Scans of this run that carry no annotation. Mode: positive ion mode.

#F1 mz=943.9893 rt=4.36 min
productMz = [278.8474,295.1555,298.0793,333.1267,335.0997,337.1042,338.1086,383.0597,401.1658,417.1567,430.0647,437.2511,441.1505,443.0439,452.1617,456.1948,526.1377,541.0427,549.2952,566.2146,587.1514,595.2280,651.1157,698.1878,747.3428,769.2990,833.8115,943.9926]
y = [2754,3333,3623,3044,2827,3262,2827,3840,3262,3044,2971,3550,2971,5654,3188,2971,2971,4058,4421,3479,4058,4204,3115,3115,4204,3914,2898,10000]

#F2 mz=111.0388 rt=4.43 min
productMz = [87.0025,92.9471,96.0077,96.0641,98.0264]
y = [8398,10000,9468,1067,7598]

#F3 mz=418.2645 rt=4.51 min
productMz = [99.0830,115.0899,125.1290,155.1018,161.1282,163.0415,168.0674,183.1371,191.0684,203.0638,220.9298,227.1335,237.1857,263.1284,273.1933,283.0556,297.2355,298.2406,337.2063,341.2226,350.9001,366.0977,372.2432,377.0760,385.2169,399.2449,401.2436,416.2326]
y = [7575,4849,3838,3941,4546,3941,5153,5153,5858,5254,3941,6366,4242,4950,6165,5758,4849,6466,3333,5658,3941,5758,4849,6165,6973,3434,4950,10000]

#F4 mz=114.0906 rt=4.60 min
productMz = [114.0909,114.1103,114.1342,114.1799]
y = [10000,2045,1086,575]

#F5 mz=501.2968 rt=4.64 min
productMz = [108.0874,136.0766,141.1292,147.0829,149.1514,150.1338,162.1138,173.1290,192.1443,215.0686,219.1399,226.9506,250.9011,279.1894,302.1428,305.2481,311.1866,324.2645,362.2435,372.2086,440.9500,464.3403,467.2706,498.3401,498.5221,499.1481,499.2991,501.3035]
y = [3113,3174,2935,3413,2815,2935,4731,2754,2815,3174,3293,2874,2993,3713,3354,5630,2815,4492,3533,2754,3594,2634,2993,2634,4312,4011,2754,10000]

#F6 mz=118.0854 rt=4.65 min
productMz = [94.5504,114.6786,118.0846]
y = [298,298,10000]

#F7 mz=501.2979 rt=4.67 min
productMz = [99.0822,115.0685,135.0860,142.9345,151.0755,188.1205,189.1689,211.1596,286.9317,311.2141,321.1826,323.2630,330.1870,343.1532,367.0340,380.9149,401.2413,406.9035,430.2708,441.1128,452.0136,454.3030,467.2749,467.3179,498.4821,499.1525,499.2014,501.2962]
y = [3806,3955,3955,3806,3582,3284,3508,3582,3135,3284,3955,4775,3135,4031,3135,4329,3284,3059,3059,2837,3806,4851,3359,2986,3879,3284,2986,10000]

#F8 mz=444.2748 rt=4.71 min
productMz = [110.0722,114.1003,121.0971,126.0959,175.1370,183.1021,217.1463,249.1910,269.2223,275.2012,299.1613,329.0284,329.2520,330.8700,331.1847,331.2208,378.1073,399.2091,407.2645,409.2929,415.0884,421.1041,425.3019,426.2187,426.2720,427.2347,429.2460,444.2759]
y = [3545,2695,3760,5034,3831,4255,2908,2057,2411,2554,2411,4114,1702,2837,922,4397,4326,2128,2269,3901,3689,2554,4822,1844,2340,3831,3403,10000]

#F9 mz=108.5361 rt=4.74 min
productMz = [87.0025,88.0197,89.9606,105.0157]
y = [6914,10000,6030,10000]

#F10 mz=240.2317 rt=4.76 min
productMz = [145.0242,153.0022,161.1258,163.0772,177.1132,181.0877,183.1722,203.1037,207.1036,222.9972,223.1130,235.0477,240.2309]
y = [3225,3953,4678,5483,4436,2661,4114,3872,4839,4758,2903,4114,10000]

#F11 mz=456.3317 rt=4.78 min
productMz = [125.0980,144.1040,145.0457,157.1263,163.1458,184.0693,186.9284,197.0835,198.1230,207.1036,213.1635,227.1290,235.2062,255.2052,259.1646,312.9921,314.0621,319.9480,339.2027,354.2187,367.2172,387.0114,397.2816,423.2327,429.8838,454.1976,454.3120,456.3302]
y = [3394,2666,6123,3213,2969,3394,2485,2788,4060,3394,3696,2061,2363,2666,4424,2788,2666,2303,2061,3213,3030,3757,2181,2546,2363,2181,2181,10000]

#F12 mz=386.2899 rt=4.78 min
productMz = [135.0792,155.1069,164.1095,175.1320,179.1083,215.1271,231.1357,268.1538,288.1725,309.1354,329.1948,349.8549,350.2119,355.0722,359.2461,369.1206,369.8380,384.2710]
y = [6364,7272,6753,7661,7142,4414,5322,6494,5063,4414,5452,5711,7142,4155,3895,3766,5582,10000]

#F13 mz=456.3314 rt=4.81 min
productMz = [95.0828,114.0940,127.0398,135.0814,144.1063,164.0840,167.0690,181.1225,182.9490,214.0961,227.1305,239.0878,253.1482,259.1965,282.9355,352.2160,355.1320,368.2043,376.2699,388.2402,417.1000,420.2401,421.2717,423.8830,438.1871,438.3202,440.3202,456.3253]
y = [2844,3621,4138,6553,6206,4915,5347,3794,2241,3362,3621,4827,4568,5776,2932,3879,3794,6377,3447,5947,3362,2673,3965,4053,3103,3535,4138,10000]

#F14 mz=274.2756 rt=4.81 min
productMz = [88.0720,95.0828,109.0694,130.9137,141.0868,187.0098,217.0937,224.8474,256.1523,258.0073,274.2772]
y = [4258,3096,2194,387,3032,4387,3677,387,2129,1677,10000]

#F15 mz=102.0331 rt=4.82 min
productMz = [82.5370,88.0246]
y = [2656,10000]

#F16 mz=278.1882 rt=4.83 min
productMz = [82.0249,117.0646,121.0971,149.0228,155.0845,164.9304,189.0624,233.1314,261.2166,278.1870]
y = [4434,5566,4087,2957,1826,5303,3044,3999,4348,10000]

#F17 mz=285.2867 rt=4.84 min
productMz = [82.9583,99.0783,154.8890,197.1252,215.1007,216.9121,240.2290,240.2756,262.9254,263.1092,269.1311,269.2224,285.2888]
y = [1814,588,294,3381,2255,1960,10000,2108,1863,2059,1323,2303,5049]

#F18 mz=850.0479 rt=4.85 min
productMz = [177.0602,216.9502,245.0568,245.9383,248.9182,289.1416,312.0992,316.0554,331.1957,423.2569,473.0726,523.9559,546.0481,685.3314,694.7202,724.8586,735.3865,764.6802,775.0717,790.1701,793.4144,808.0026,808.0905,809.0044,814.1653,847.9633,848.0212,850.0400]
y = [2751,3354,2686,2686,3088,2551,2483,4026,3423,3892,2751,4160,3088,3354,3289,3020,3623,3691,2820,2483,4160,10000,2483,2551,2820,3423,2954,5166]

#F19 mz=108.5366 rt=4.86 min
productMz = [88.0216,89.0204,90.5253,90.9457,97.5147,98.5123,100.2312]
y = [5400,1667,4683,4526,10000,4683,1825]

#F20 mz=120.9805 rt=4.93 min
productMz = [84.9583,90.5196,99.5319,99.6787]
y = [4890,3259,10000,1038]

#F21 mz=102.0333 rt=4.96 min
productMz = [85.0261,88.0216,97.0281,99.9985]
y = [3442,10000,6064,3032]

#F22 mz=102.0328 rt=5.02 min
productMz = [88.0241,88.0702,97.0283]
y = [10000,1732,5747]

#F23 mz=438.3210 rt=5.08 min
productMz = [95.0537,97.1016,99.0824,133.0995,136.1348,141.0939,148.1385,161.1309,179.1442,216.1780,223.9987,227.1275,241.2041,278.1775,280.2269,288.9254,310.9625,313.1291,317.2229,331.9415,338.7780,381.1287,396.0027,409.1767,419.2831,423.2612,436.2792,438.3213]
y = [1372,1261,1653,1177,1400,1541,1765,2185,1204,1512,1344,1625,1541,1344,1512,1709,1569,1316,1848,1289,1569,1428,1344,1372,1344,1484,1316,10000]

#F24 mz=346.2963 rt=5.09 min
productMz = [85.0280,113.0961,127.1137,129.0688,140.1016,159.1285,159.9772,164.1196,182.0225,212.7805,224.0909,227.2010,228.2026,258.8958,271.0816,275.1322,281.1494,290.8004,293.2054,294.2104,311.2147,328.2144,344.2738,346.2965]
y = [2712,3953,4419,5117,4263,3877,465,2170,465,465,3101,10000,9067,3799,4651,2947,2559,930,4109,3643,3411,3333,2480,2791]

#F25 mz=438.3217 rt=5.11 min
productMz = [99.0803,135.1162,179.1456,213.1171,233.9701,235.9660,239.1371,277.2798,278.8444,289.1824,311.0082,321.2044,342.1454,378.1774,395.0264,396.8499,399.0706,405.2176,411.0891,417.0637,422.8361,435.1756,438.3189]
y = [1301,1420,1835,1804,1953,296,1301,177,1538,2072,1006,1450,2219,1006,1420,1006,1450,1864,177,1598,769,1301,10000]

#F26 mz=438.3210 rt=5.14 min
productMz = [92.9721,94.0718,95.0887,99.0791,129.0757,135.1231,144.1059,232.8101,233.0801,236.1585,259.1295,273.9565,278.2207,303.1462,337.1593,361.2421,379.0555,401.2499,412.8363,438.3211]
y = [1118,4211,5195,7104,3354,2896,4736,724,3420,2566,2368,1250,3486,3157,1710,2434,2896,1710,2368,10000]

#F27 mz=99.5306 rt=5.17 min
productMz = [79.0140,88.0235,88.9492,97.0272]
y = [2568,3879,710,10000]

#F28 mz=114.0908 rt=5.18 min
productMz = [114.0601,114.0912]
y = [1644,10000]

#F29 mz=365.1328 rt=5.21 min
productMz = [101.0569,107.0814,108.0070,111.0779,178.9221,195.0959,217.1583,225.1606,233.0770,245.0632,253.9080,266.8663,267.1586,286.0673,325.2895,337.1227,345.1671,346.1946,350.2975,354.1514,359.2687,363.2207,363.2737,365.1326]
y = [1926,5137,551,5322,6787,4221,3669,4678,3027,3210,5322,3394,4128,4404,3120,4128,3669,5137,4404,1101,2294,4587,6328,10000]

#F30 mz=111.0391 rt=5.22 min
productMz = [79.0176,83.0762,87.0007,88.0982,90.9268,91.0197,96.0089,97.0257,97.1213,109.0175]
y = [4751,4326,3972,1135,993,2766,10000,4822,1135,3831]

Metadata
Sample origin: Homo sapiens
MS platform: maXis
Sample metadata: treatment: personal products resumed; clinical group: healthy; material: skin swab, Armpit; time: week 8; method: C18 positive ESI, maXis Q-TOF
Dataset: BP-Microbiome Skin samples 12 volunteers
